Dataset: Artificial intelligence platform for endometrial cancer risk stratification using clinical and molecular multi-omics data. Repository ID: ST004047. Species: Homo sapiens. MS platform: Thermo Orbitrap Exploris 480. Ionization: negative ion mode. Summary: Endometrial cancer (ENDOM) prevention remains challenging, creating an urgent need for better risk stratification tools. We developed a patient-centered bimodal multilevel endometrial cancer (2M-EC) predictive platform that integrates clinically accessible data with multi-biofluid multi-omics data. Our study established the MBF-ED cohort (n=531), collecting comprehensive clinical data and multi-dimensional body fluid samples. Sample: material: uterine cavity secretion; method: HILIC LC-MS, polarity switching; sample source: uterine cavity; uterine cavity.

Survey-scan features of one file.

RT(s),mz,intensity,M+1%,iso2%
156,750.544,5.9e6,48,-
157,800.536,5.1e6,50,-
158,124.991,1.7e7,2,-
158,122.976,7.9e6,-,-
158,748.528,4.7e6,-,-
158,746.513,4.4e6,51,-
158,868.562,4.0e6,54,58
159,792.555,6.3e6,44,-
160,844.562,1.6e7,50,45
160,840.531,1.6e7,54,-
160,842.545,1.4e7,50,-
160,790.540,1.2e7,51,-
160,794.572,9.7e6,51,23
160,722.513,7.9e6,39,16
162,766.539,3.5e7,49,-
162,764.524,4.7e6,49,-
162,816.531,4.7e7,49,-
164,110.025,9.4e6,-,-
164,126.905,5.7e6,-,-
164,279.023,3.9e6,-,-
164,818.539,2.4e7,45,-
164,768.553,1.6e7,45,-
164,820.559,1.2e7,49,44
164,770.569,8.2e6,47,-
166,279.039,5.2e8,10,32
166,111.020,2.2e7,6,-
167,243.062,2.0e8,11,1
167,110.025,1.1e7,7,11
168,792.530,4.4e7,48,48
168,742.539,3.5e7,48,-
168,200.056,7.5e6,10,-
168,94.925,5.8e6,-,-
168,744.553,1.3e7,46,11
168,796.544,7.0e6,38,8
168,740.523,4.3e6,33,-
172,89.024,4.7e6,-,-
173,111.020,7.7e6,-,-
176,135.031,2.8e8,5,-
176,92.928,1.9e7,-,-
176,92.025,8.3e6,5,-
176,111.020,7.5e6,-,-
176,204.067,9.9e6,12,-
176,171.008,7.9e6,5,35
177,373.054,4.5e6,16,31
177,489.358,4.2e6,35,-
178,136.028,4.2e6,-,-
178,135.034,4.0e6,-,-
178,302.066,8.9e8,11,33
178,92.928,1.9e7,-,-
178,94.925,1.3e7,-,-
178,327.181,8.8e6,21,-
178,108.902,4.2e6,-,-
179,345.231,8.4e6,20,35
179,102.020,4.4e6,-,-
181,353.161,8.2e7,20,2
181,302.048,6.6e6,-,-
181,153.001,6.5e6,-,-
181,177.128,5.1e6,-,-
182,153.998,4.6e7,-,-
182,302.043,6.3e6,-,-
182,151.994,6.2e6,-,-
182,267.124,1.6e7,17,11
182,226.012,7.2e6,-,-
183,98.025,1.1e7,-,-
183,331.130,6.6e6,-,-
183,537.416,6.1e6,32,-
183,215.014,5.9e6,-,-
183,223.134,4.3e6,-,-
184,192.067,4.2e7,12,-
184,236.093,2.7e7,12,-
184,213.017,1.6e7,-,-
184,311.223,8.5e6,20,-
184,166.018,9.6e7,4,4
184,106.981,2.2e7,-,-
184,178.018,2.2e7,4,4
184,196.029,1.8e7,7,4
184,153.002,9.1e6,-,-
184,89.024,6.7e6,-,-
185,152.002,1.6e9,3,1
185,79.957,2.8e7,-,-
185,326.994,2.7e7,-,-
185,209.961,7.9e6,-,-
185,342.968,6.2e6,-,-
185,80.965,6.0e6,-,-
185,134.895,2.1e7,-,-
185,136.892,6.4e6,-,-
186,329.190,3.0e7,17,5
186,122.976,1.1e7,-,-
186,220.003,1.1e7,-,-
188,134.047,2.3e7,-,-
188,266.090,5.2e6,-,-
188,289.011,4.1e6,13,12
189,126.905,1.5e7,-,-
189,202.109,1.3e7,9,-
189,92.928,1.3e7,-,-
189,353.233,3.8e6,-,-
190,116.929,7.3e6,-,-
190,112.052,4.0e6,-,-
191,87.009,4.3e6,-,-
193,300.040,1.1e7,10,-
193,157.037,1.1e7,6,-
195,103.040,1.4e8,4,1
196,369.156,3.9e6,19,-
197,181.051,2.3e7,9,-
198,181.029,2.4e7,-,-
198,129.019,4.1e6,-,-
201,158.082,8.3e6,7,-
202,87.009,5.9e6,-,-
203,153.067,4.3e6,9,-
205,885.550,1.8e7,-,-
205,139.985,7.2e6,-,-
205,208.065,6.0e6,8,8
207,141.017,7.3e6,-,-
207,176.039,7.0e6,-,-
207,188.093,5.7e6,9,-
207,182.013,4.5e6,8,-
209,685.529,4.7e6,41,-
209,462.299,4.2e6,26,-
211,239.093,1.9e7,14,1
211,195.103,5.8e6,11,-
211,885.549,3.8e7,50,17
212,834.529,1.3e7,57,-
212,883.534,8.0e6,50,-
212,101.024,4.5e6,-,-
213,810.529,1.3e7,46,-
213,190.054,4.9e6,9,-
215,98.025,4.8e7,5,-
215,138.056,1.4e7,8,-
215,464.315,1.3e7,28,-
215,857.518,9.2e6,51,-
215,101.024,5.8e6,-,-
215,223.082,1.5e7,10,-
215,163.061,9.8e6,7,-
215,462.299,8.3e6,26,-
215,199.038,5.7e6,8,36
217,89.024,7.5e6,-,-
218,436.283,2.0e7,24,3
219,298.070,3.3e7,10,31
219,508.341,2.0e7,28,5
219,582.378,1.9e7,33,7
219,244.083,1.6e7,11,2
219,283.264,4.7e6,-,-
219,580.362,9.6e6,32,-
220,506.325,1.2e7,28,-
220,262.093,6.3e6,-,-
220,528.310,4.8e6,29,-
221,504.310,9.0e6,30,-
221,578.346,7.5e6,31,-
221,101.024,5.0e6,-,-
221,279.233,4.1e6,21,-
222,554.346,4.0e7,31,6
222,255.233,1.0e7,19,2
222,524.278,7.7e6,29,-
223,480.310,5.9e7,27,4
223,500.278,1.7e7,28,-
224,151.026,3.3e7,6,-
225,478.294,1.9e7,26,-
227,476.279,8.3e6,26,-
228,452.278,1.3e7,24,4
228,141.017,5.0e6,-,-
229,448.307,4.4e6,29,4
233,89.024,4.5e7,-,-
233,557.136,6.6e6,-,-
234,194.049,5.3e6,8,5
235,267.073,1.6e8,11,1
236,90.028,2.2e7,1,-
237,87.009,4.1e6,5,20
237,89.024,6.6e8,0,1
237,219.019,6.5e6,-,-
238,201.038,9.7e6,8,-
239,89.024,6.3e8,4,1
239,221.012,2.8e7,5,2
239,90.028,2.1e7,1,-
239,187.042,1.1e7,8,2
239,293.033,3.9e6,10,-
243,98.025,1.1e7,-,-
247,89.024,9.7e7,4,-
249,189.040,1.2e7,8,1
251,103.040,4.3e7,-,-
255,141.017,4.2e6,-,-
255,101.024,5.0e6,-,-
257,325.089,7.9e6,11,3
263,141.017,5.1e6,-,-
263,619.289,4.5e6,33,-
264,599.320,6.8e6,31,6
265,101.024,6.5e6,-,-
269,89.024,2.6e7,-,-
269,141.017,5.4e6,-,-
277,147.045,6.9e6,10,-
277,164.072,6.6e7,10,-
278,203.083,1.6e7,12,1
278,256.059,5.7e6,9,36
283,282.084,1.1e7,10,1
283,126.905,6.8e6,-,-
284,130.087,1.1e8,0,-
284,131.091,7.1e6,3,-
287,218.103,1.7e7,10,1
293,182.032,2.6e7,5,1
293,139.026,7.9e6,5,-
295,146.046,6.1e6,6,-
